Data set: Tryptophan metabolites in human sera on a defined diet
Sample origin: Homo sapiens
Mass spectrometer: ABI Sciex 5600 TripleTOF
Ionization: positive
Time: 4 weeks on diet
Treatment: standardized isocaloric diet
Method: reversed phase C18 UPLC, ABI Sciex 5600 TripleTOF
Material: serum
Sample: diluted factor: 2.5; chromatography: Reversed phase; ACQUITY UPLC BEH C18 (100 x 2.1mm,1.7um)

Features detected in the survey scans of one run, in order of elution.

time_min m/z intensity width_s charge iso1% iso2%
5.68 98.969 7.0e2 16 - - -
5.68 143.972 5.1e2 18 - - -
5.68 195.931 4.7e2 34 - - -
5.68 208.965 4.6e2 28 - - -
5.68 335.161 4.5e2 32 1 27 -
5.68 279.123 4.1e2 14 - - -
5.68 353.357 4.0e2 16 - - -
5.68 100.964 3.7e2 21 - - -
5.68 195.139 3.7e2 12 - - -
5.68 220.135 3.5e2 18 - - -
5.68 159.978 3.5e2 25 - - -
5.68 156.980 3.4e2 21 - - -
5.68 108.090 3.3e2 18 - - -
5.68 140.081 3.3e2 14 - - -
5.68 110.970 2.9e2 12 - - -
5.68 128.980 2.4e2 14 - - -
5.68 149.106 2.3e2 64 - - -
5.68 300.175 2.3e2 14 - - -
5.68 129.080 2.2e2 18 - - -
5.68 128.079 2.2e2 18 - - -
5.68 150.141 2.2e2 12 - - -
5.68 90.954 2.2e2 14 - - -
5.68 372.144 1.9e2 67 - - -
5.68 207.120 1.9e2 11 - - -
5.68 153.070 1.8e2 16 - - -
5.68 225.981 1.7e2 7 - - -
5.68 132.113 1.5e2 28 - - -
5.68 239.262 1.4e2 18 - - -
5.68 193.139 1.4e2 32 - - -
5.68 84.050 1.4e2 23 - - -
5.68 104.017 1.3e2 67 - - -
5.68 258.127 1.3e2 9 - - -
5.68 99.052 1.2e2 28 - - -
5.68 143.047 1.2e2 32 - - -
5.68 155.097 1.0e2 9 - - -
5.68 98.068 9.8e1 37 - - -
5.68 171.013 8.6e1 57 - - -
5.68 158.170 8.2e1 14 - - -
5.68 221.210 7.3e1 18 - - -
5.75 129.065 6.5e2 16 - - -
5.75 140.104 4.7e2 11 - - -
5.75 137.074 4.7e2 11 - - -
5.75 213.130 4.4e2 11 - - -
5.75 123.066 2.5e2 25 - - -
5.75 144.114 2.4e2 14 - - -
5.75 243.909 2.3e2 28 - - -
5.83 259.178 4.8e2 18 - - -
5.83 223.088 5.5e1 21 - - -
5.87 181.102 7.6e2 14 - - -
5.87 223.116 2.7e2 9 - - -
5.87 193.103 2.0e2 25 - - -
5.87 237.196 1.7e2 16 - - -
5.87 199.117 1.3e2 34 - - -
5.87 221.176 9.2e1 51 - - -
5.87 116.080 9.0e1 30 - - -
5.87 113.043 8.6e1 48 - - -
5.87 373.140 8.3e1 44 - - -
5.87 140.000 8.0e1 53 - - -
5.87 177.107 7.9e1 21 - - -
5.87 162.013 7.2e1 32 - - -
5.87 258.915 7.2e1 23 - - -
5.87 367.338 4.7e1 16 - - -
5.91 151.088 7.0e2 9 - - -
5.91 183.119 6.1e2 9 - - -
5.91 149.036 5.8e2 14 - - -
5.91 123.091 3.3e2 9 - - -
5.91 274.230 2.5e2 9 - - -
5.91 184.903 7.6e1 23 - - -
5.91 87.949 7.0e1 39 - - -
5.91 170.111 5.6e1 14 - - -
5.91 105.963 4.1e1 16 - - -
5.94 271.143 4.8e2 16 - - -
5.94 190.951 2.8e2 46 1 22 -
5.94 110.069 2.1e2 18 - - -
5.94 165.105 1.9e2 14 - - -
5.94 135.056 1.6e2 14 - - -
5.94 355.149 1.6e2 41 - - -
5.94 200.112 1.5e2 16 - - -
5.94 167.933 1.4e2 74 - - -
5.94 283.144 1.3e2 12 - - -
5.94 301.177 1.3e2 18 - - -
5.94 175.993 1.2e2 67 - - -
5.94 260.181 1.2e2 9 - - -
5.94 180.123 1.2e2 18 - - -
5.94 111.054 1.1e2 41 - - -
5.94 187.079 1.1e2 16 - - -
5.94 181.139 9.3e1 57 - - -
5.94 196.931 8.6e1 18 - - -
5.94 133.940 8.3e1 11 - - -
5.94 158.096 8.2e1 25 - - -
5.94 351.343 8.1e1 64 - - -
5.94 210.130 6.6e1 23 - - -
5.94 158.167 5.1e1 18 - - -
5.98 120.091 4.9e2 9 - - -
5.98 283.147 3.2e2 18 - - -
5.98 185.133 2.9e2 14 - - -
5.98 114.981 2.7e2 80 - - -
5.98 55.937 2.5e2 103 - - -
5.98 72.942 1.9e2 85 - - -
5.98 127.050 1.6e2 18 - - -
